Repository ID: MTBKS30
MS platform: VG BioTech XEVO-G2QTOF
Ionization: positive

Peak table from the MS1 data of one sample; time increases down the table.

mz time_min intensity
154.988 6.18 1.7e2
498.220 6.18 1.6e2
102.036 6.18 1.3e2
634.325 6.18 1.2e2
512.200 6.18 3.1e2
184.986 6.18 2.6e2
609.182 6.18 2.0e2
102.033 6.18 1.3e2
158.002 6.19 1.9e2
616.297 6.19 1.6e2
130.963 6.19 1.5e2
567.173 6.19 1.2e2
532.258 6.19 3.0e2
188.957 6.19 1.6e2
112.520 6.19 1.3e2
156.966 6.19 1.2e2
547.222 6.19 1.7e2
546.229 6.19 1.6e2
169.977 6.19 3.3e2
512.208 6.20 3.4e2
186.957 6.20 2.4e2
153.125 6.20 2.1e2
128.947 6.20 1.5e2
113.016 6.20 1.4e2
141.983 6.20 1.3e2
185.156 6.20 1.2e2
111.521 6.20 3.3e2
609.162 6.20 3.2e2
130.967 6.20 2.9e2
541.200 6.20 2.6e2
169.122 6.20 2.5e2
139.111 6.20 1.3e2
671.334 6.20 1.2e2
184.986 6.23 3.1e2
153.128 6.23 2.8e2
171.150 6.23 1.5e2
453.255 6.23 1.3e2
639.176 6.23 1.7e2
1082.462 6.24 1.6e2
171.136 6.24 1.7e2
186.950 6.24 1.2e2
295.226 6.25 2.6e2
139.985 6.25 2.0e2
147.931 6.25 1.9e2
223.988 6.25 1.3e2
176.090 6.25 1.2e2
481.225 6.25 1.3e2
712.185 6.26 1.9e2
190.958 6.26 1.2e2
483.234 6.26 3.4e2
171.996 6.26 1.3e2
1082.596 6.26 1.2e2
483.201 6.26 1.1e2
227.169 6.27 1.4e2
676.246 6.27 1.3e2
148.059 6.27 1.2e2
601.308 6.27 1.2e2
293.209 6.27 1.2e2
110.020 6.28 3.8e2
128.950 6.28 2.1e2
609.155 6.28 2.1e2
602.277 6.28 1.5e2
483.248 6.28 1.1e2
163.037 6.28 2.0e2
253.183 6.28 1.2e2
185.152 6.28 1.1e2
182.980 6.29 1.6e2
158.001 6.29 1.4e2
355.101 6.29 1.2e2
154.992 6.30 1.4e2
90.510 6.30 1.3e2
169.978 6.30 2.5e2
566.142 6.30 1.6e2
188.955 6.31 1.3e2
572.259 6.32 2.9e2
423.293 6.32 2.2e2
511.199 6.32 1.9e2
546.224 6.32 1.6e2
609.175 6.32 1.3e2
523.194 6.32 3.6e2
302.566 6.32 1.7e2
570.232 6.32 1.6e2
149.928 6.32 1.4e2
303.570 6.32 1.3e2
708.372 6.33 2.3e2
573.260 6.34 2.4e2
121.099 6.34 2.0e2
156.991 6.34 1.3e2
1092.325 6.34 1.3e2
195.994 6.34 1.2e2
277.218 6.34 1.1e2
295.225 6.34 1.2e2
219.178 6.35 2.9e2
545.236 6.35 2.1e2
128.951 6.35 1.6e2
579.188 6.35 1.6e2
593.204 6.36 1.6e2
182.958 6.36 1.5e2
295.229 6.36 1.5e2
190.958 6.36 1.1e2
516.259 6.37 3.0e2
481.226 6.37 2.3e2
169.973 6.37 1.6e2
529.201 6.37 1.6e2
521.182 6.39 2.9e2
580.321 6.39 2.2e2
499.226 6.39 1.9e2
223.991 6.39 1.4e2
113.014 6.39 1.4e2
481.210 6.39 1.4e2
449.094 6.40 1.4e2
130.047 6.40 1.4e2
544.272 6.40 1.2e2
109.101 6.40 1.2e2
163.039 6.40 2.1e2
467.233 6.40 1.1e2
142.119 6.41 1.3e2
499.239 6.41 1.2e2
501.272 6.41 1.3e2
182.962 6.41 1.2e2
153.127 6.42 3.0e2
295.225 6.42 2.0e2
609.164 6.42 1.8e2
544.290 6.42 1.8e2
483.239 6.42 1.8e2
594.251 6.42 2.2e2
634.299 6.43 1.2e2
199.165 6.43 1.2e2
90.509 6.43 1.1e2
565.223 6.43 3.6e2
111.522 6.43 2.0e2
185.149 6.43 2.0e2
171.993 6.43 1.9e2
156.988 6.43 1.5e2
580.333 6.43 1.2e2
710.234 6.43 1.2e2
156.991 6.44 1.7e2
184.984 6.45 3.0e2
674.242 6.45 2.2e2
102.037 6.45 1.3e2
141.982 6.45 1.2e2
195.994 6.45 1.2e2
182.966 6.45 1.1e2
295.234 6.45 1.9e2
147.930 6.45 1.5e2
188.952 6.45 1.1e2
293.210 6.45 1.4e2
530.184 6.46 3.5e2
90.505 6.46 2.9e2
171.151 6.46 1.3e2
186.957 6.46 2.2e2
553.231 6.46 1.5e2
128.954 6.46 1.4e2
246.153 6.46 1.3e2
184.988 6.46 1.5e2
199.179 6.47 1.7e2
710.407 6.47 1.4e2
154.991 6.47 1.2e2
149.930 6.47 1.1e2
188.959 6.47 2.6e2
443.321 6.47 2.5e2
113.016 6.47 1.4e2
185.157 6.47 1.3e2
553.260 6.48 2.9e2
535.236 6.48 2.9e2
139.988 6.48 2.0e2
710.366 6.48 1.5e2
531.203 6.48 1.2e2
169.118 6.48 1.1e2
443.316 6.48 2.7e2
135.118 6.48 2.2e2
158.004 6.48 2.1e2
182.985 6.48 1.2e2
153.126 6.49 3.3e2
407.291 6.49 1.8e2
692.375 6.49 1.6e2
530.202 6.49 3.1e2
407.300 6.49 2.6e2
182.980 6.49 1.3e2
171.138 6.50 1.9e2
163.038 6.50 2.9e2
553.244 6.50 2.3e2
148.060 6.50 1.7e2
185.153 6.50 1.2e2
190.955 6.50 1.2e2
188.962 6.50 1.2e2
130.966 6.51 2.7e2
113.018 6.51 1.7e2
470.296 6.52 2.5e2
246.153 6.52 2.1e2
184.984 6.52 2.1e2
171.140 6.52 2.0e2
184.986 6.52 2.2e2
199.170 6.52 1.8e2
111.521 6.53 2.3e2
153.131 6.53 2.2e2
127.038 6.53 1.1e2
310.197 6.53 1.4e2
491.235 6.54 2.6e2
186.957 6.54 2.6e2
